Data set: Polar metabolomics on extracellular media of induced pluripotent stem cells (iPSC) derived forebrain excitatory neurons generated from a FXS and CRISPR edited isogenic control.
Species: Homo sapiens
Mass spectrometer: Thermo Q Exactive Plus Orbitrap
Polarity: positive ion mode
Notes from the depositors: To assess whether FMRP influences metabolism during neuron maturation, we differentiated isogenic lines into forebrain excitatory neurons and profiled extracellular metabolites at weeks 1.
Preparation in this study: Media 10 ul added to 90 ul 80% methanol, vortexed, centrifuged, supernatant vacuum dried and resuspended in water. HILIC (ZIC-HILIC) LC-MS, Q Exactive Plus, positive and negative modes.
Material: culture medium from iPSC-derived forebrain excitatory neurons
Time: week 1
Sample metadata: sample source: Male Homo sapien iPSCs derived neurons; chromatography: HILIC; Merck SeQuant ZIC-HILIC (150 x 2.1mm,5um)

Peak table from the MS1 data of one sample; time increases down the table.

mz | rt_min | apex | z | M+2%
400.360 | 3.09 | 5.0e4 | - | -
98.982 | 3.09 | 3.9e4 | - | -
265.112 | 3.09 | 3.1e4 | - | -
152.057 | 3.11 | 1.3e5 | - | -
144.927 | 3.11 | 7.7e4 | - | -
174.077 | 3.11 | 5.4e4 | - | -
241.986 | 3.11 | 4.9e4 | - | -
124.039 | 3.11 | 4.5e4 | - | -
187.116 | 3.13 | 2.6e5 | - | -
178.109 | 3.13 | 2.4e5 | - | -
226.012 | 3.13 | 6.4e4 | - | -
249.134 | 3.13 | 5.3e4 | - | -
191.054 | 3.13 | 4.5e4 | - | -
211.144 | 3.13 | 4.0e4 | - | -
843.159 | 3.16 | 2.8e5 | - | -
219.124 | 3.16 | 5.6e4 | - | -
199.108 | 3.16 | 5.1e4 | - | -
83.086 | 3.16 | 3.6e4 | - | -
207.124 | 3.16 | 3.4e4 | - | -
210.112 | 3.18 | 8.0e4 | - | -
147.055 | 3.18 | 7.6e4 | - | -
104.037 | 3.18 | 5.9e4 | - | -
146.060 | 3.21 | 9.8e4 | - | -
150.091 | 3.21 | 4.8e4 | - | -
260.149 | 3.23 | 1.2e5 | - | -
175.144 | 3.23 | 1.1e5 | - | -
259.107 | 3.23 | 1.1e5 | - | -
634.174 | 3.23 | 6.5e4 | - | -
168.102 | 3.23 | 4.9e4 | - | -
170.129 | 3.23 | 4.9e4 | - | -
79.022 | 3.25 | 4.6e5 | - | -
196.119 | 3.25 | 3.2e5 | - | -
123.050 | 3.25 | 3.1e5 | - | -
171.185 | 3.25 | 1.6e5 | - | -
248.078 | 3.25 | 7.9e4 | - | -
165.139 | 3.25 | 7.2e4 | - | -
400.018 | 3.25 | 6.5e4 | - | -
75.056 | 3.25 | 6.4e4 | - | -
191.085 | 3.25 | 6.0e4 | - | -
154.123 | 3.25 | 5.9e4 | - | -
163.087 | 3.25 | 5.5e4 | - | -
194.092 | 3.25 | 5.0e4 | - | -
180.088 | 3.25 | 4.4e4 | - | -
142.061 | 3.25 | 3.9e4 | - | -
194.137 | 3.25 | 3.9e4 | - | -
80.050 | 3.28 | 3.2e5 | - | -
202.180 | 3.28 | 2.7e5 | 1 | -
428.275 | 3.28 | 9.6e4 | - | -
195.113 | 3.28 | 6.2e4 | - | -
776.138 | 3.28 | 5.9e4 | - | -
171.117 | 3.28 | 5.1e4 | - | -
100.040 | 3.28 | 4.9e4 | - | -
229.118 | 3.28 | 4.5e4 | - | -
310.201 | 3.28 | 3.0e4 | - | -
164.082 | 3.30 | 1.8e5 | - | -
120.066 | 3.30 | 6.5e4 | - | -
72.045 | 3.30 | 6.0e4 | - | -
173.129 | 3.30 | 5.6e4 | - | -
368.425 | 3.30 | 5.1e4 | - | -
178.147 | 3.30 | 3.4e4 | - | -
633.171 | 3.33 | 2.1e5 | - | -
119.061 | 3.33 | 1.9e5 | - | -
250.107 | 3.33 | 1.2e5 | - | -
189.113 | 3.33 | 7.3e4 | - | -
489.157 | 3.33 | 6.0e4 | - | -
136.067 | 3.33 | 5.8e4 | - | -
177.088 | 3.33 | 5.5e4 | - | -
220.108 | 3.35 | 4.8e5 | - | -
190.107 | 3.35 | 3.1e5 | - | -
123.061 | 3.35 | 2.3e5 | - | -
235.119 | 3.35 | 2.3e5 | - | -
96.045 | 3.35 | 2.2e5 | - | -
99.092 | 3.35 | 1.7e5 | - | -
123.062 | 3.35 | 1.1e5 | - | -
207.017 | 3.35 | 6.7e4 | - | -
237.134 | 3.35 | 6.6e4 | - | -
132.089 | 3.35 | 4.6e4 | - | -
176.118 | 3.37 | 2.5e5 | - | -
315.112 | 3.37 | 1.5e5 | - | -
178.114 | 3.37 | 1.4e5 | - | -
115.050 | 3.37 | 9.3e4 | - | -
106.053 | 3.37 | 7.7e4 | - | -
142.123 | 3.37 | 5.4e4 | - | -
245.149 | 3.37 | 5.3e4 | - | -
194.129 | 3.37 | 4.5e4 | - | -
137.090 | 3.37 | 4.3e4 | - | -
194.104 | 3.37 | 4.3e4 | - | -
205.064 | 3.37 | 3.9e4 | - | -
343.123 | 3.40 | 2.1e5 | - | -
97.040 | 3.40 | 1.9e5 | - | -
139.098 | 3.40 | 1.6e5 | - | -
128.107 | 3.40 | 1.2e5 | - | -
208.109 | 3.40 | 5.6e4 | - | -
129.055 | 3.40 | 5.2e4 | - | -
131.126 | 3.40 | 4.6e4 | - | -
83.086 | 3.40 | 4.4e4 | - | -
216.123 | 3.42 | 1.7e5 | - | -
89.079 | 3.42 | 1.4e5 | - | -
170.117 | 3.42 | 8.0e4 | - | -
126.077 | 3.42 | 5.0e4 | - | -
341.149 | 3.42 | 3.6e4 | - | -
156.042 | 3.45 | 4.8e5 | - | -
115.087 | 3.45 | 4.3e5 | - | -
107.061 | 3.45 | 3.8e5 | - | -
152.082 | 3.45 | 2.0e5 | - | -
118.082 | 3.45 | 8.3e4 | - | -
174.149 | 3.45 | 7.2e4 | - | -
137.107 | 3.45 | 7.1e4 | - | -
399.027 | 3.45 | 6.8e4 | - | -
202.144 | 3.45 | 6.0e4 | - | -
102.055 | 3.45 | 5.6e4 | - | -
222.149 | 3.45 | 4.7e4 | - | -
323.117 | 3.45 | 4.5e4 | - | -
466.047 | 3.45 | 4.2e4 | - | -
215.158 | 3.45 | 3.7e4 | - | -
113.071 | 3.47 | 5.2e5 | - | -
250.093 | 3.47 | 2.7e5 | 1 | -
263.096 | 3.47 | 2.2e5 | - | -
184.097 | 3.47 | 1.5e5 | - | -
153.066 | 3.47 | 1.1e5 | - | -
152.107 | 3.47 | 5.4e4 | - | -
82.066 | 3.47 | 5.2e4 | - | -
252.048 | 3.47 | 4.6e4 | - | -
100.087 | 3.47 | 4.5e4 | - | -
207.124 | 3.47 | 4.5e4 | - | -
104.037 | 3.47 | 4.0e4 | - | -
167.154 | 3.49 | 6.3e4 | - | -
212.084 | 3.49 | 4.8e4 | - | -
343.306 | 3.49 | 3.9e4 | - | -
131.086 | 3.52 | 3.1e5 | - | -
178.115 | 3.52 | 1.7e5 | - | -
115.087 | 3.54 | 4.0e5 | - | -
168.150 | 3.54 | 3.3e4 | - | -
192.077 | 3.54 | 3.1e4 | - | -
179.120 | 3.57 | 1.0e5 | - | -
232.118 | 3.57 | 6.4e4 | - | -
125.090 | 3.57 | 5.1e4 | - | -
85.040 | 3.57 | 5.0e4 | - | -
163.087 | 3.57 | 3.6e4 | - | -
197.103 | 3.59 | 2.4e5 | - | -
149.071 | 3.59 | 1.4e5 | - | -
143.118 | 3.59 | 1.1e5 | - | -
321.167 | 3.59 | 8.8e4 | - | -
181.097 | 3.59 | 6.7e4 | - | -
241.986 | 3.59 | 6.1e4 | - | -
132.056 | 3.59 | 5.9e4 | - | -
89.108 | 3.59 | 5.0e4 | - | -
206.154 | 3.59 | 3.6e4 | - | -
246.170 | 3.61 | 3.6e5 | 1 | -
138.066 | 3.61 | 2.5e5 | - | -
119.049 | 3.61 | 1.9e5 | - | -
180.130 | 3.61 | 1.8e5 | - | -
177.139 | 3.61 | 1.2e5 | - | -
117.102 | 3.61 | 1.1e5 | - | -
393.297 | 3.61 | 7.0e4 | - | -
132.081 | 3.61 | 4.8e4 | - | -
126.055 | 3.64 | 1.2e5 | - | -
187.144 | 3.64 | 4.9e4 | - | -
100.087 | 3.64 | 4.2e4 | - | -
111.056 | 3.66 | 3.9e5 | - | -
196.133 | 3.66 | 9.9e4 | - | -
163.075 | 3.66 | 5.1e4 | - | -
208.119 | 3.66 | 4.7e4 | - | -
112.040 | 3.66 | 4.2e4 | - | -
171.138 | 3.66 | 3.2e4 | - | -
134.060 | 3.69 | 4.0e5 | - | -
158.118 | 3.69 | 1.9e5 | - | -
151.073 | 3.69 | 6.7e4 | - | -
200.128 | 3.69 | 5.2e4 | - | -
208.181 | 3.69 | 4.3e4 | - | -
188.164 | 3.71 | 3.7e5 | - | -
134.071 | 3.71 | 2.7e5 | - | -
150.128 | 3.71 | 1.7e5 | - | -
206.093 | 3.71 | 1.1e5 | - | -
121.044 | 3.71 | 9.8e4 | - | -
295.202 | 3.71 | 7.2e4 | - | -
288.155 | 3.71 | 6.1e4 | - | -
199.108 | 3.71 | 5.6e4 | - | -
194.104 | 3.71 | 5.0e4 | - | -
229.119 | 3.71 | 4.6e4 | - | -
368.425 | 3.71 | 4.3e4 | - | -
159.076 | 3.71 | 3.5e4 | - | -
121.035 | 3.73 | 1.0e5 | - | -
122.037 | 3.73 | 9.9e4 | - | -
121.044 | 3.73 | 8.4e4 | - | -
89.108 | 3.73 | 5.3e4 | - | -
182.190 | 3.73 | 5.1e4 | - | -
143.082 | 3.76 | 1.7e5 | - | -
210.196 | 3.76 | 1.4e5 | - | -
119.086 | 3.76 | 1.3e5 | - | -
134.081 | 3.76 | 1.0e5 | - | -
135.092 | 3.76 | 5.9e4 | - | -
180.138 | 3.78 | 1.4e5 | - | -
106.087 | 3.78 | 1.4e5 | - | -
162.103 | 3.78 | 1.1e5 | - | -
180.113 | 3.78 | 8.7e4 | - | -
234.185 | 3.78 | 7.8e4 | - | -
106.053 | 3.78 | 7.6e4 | - | -
125.038 | 3.78 | 5.1e4 | - | -
252.109 | 3.78 | 5.1e4 | - | -
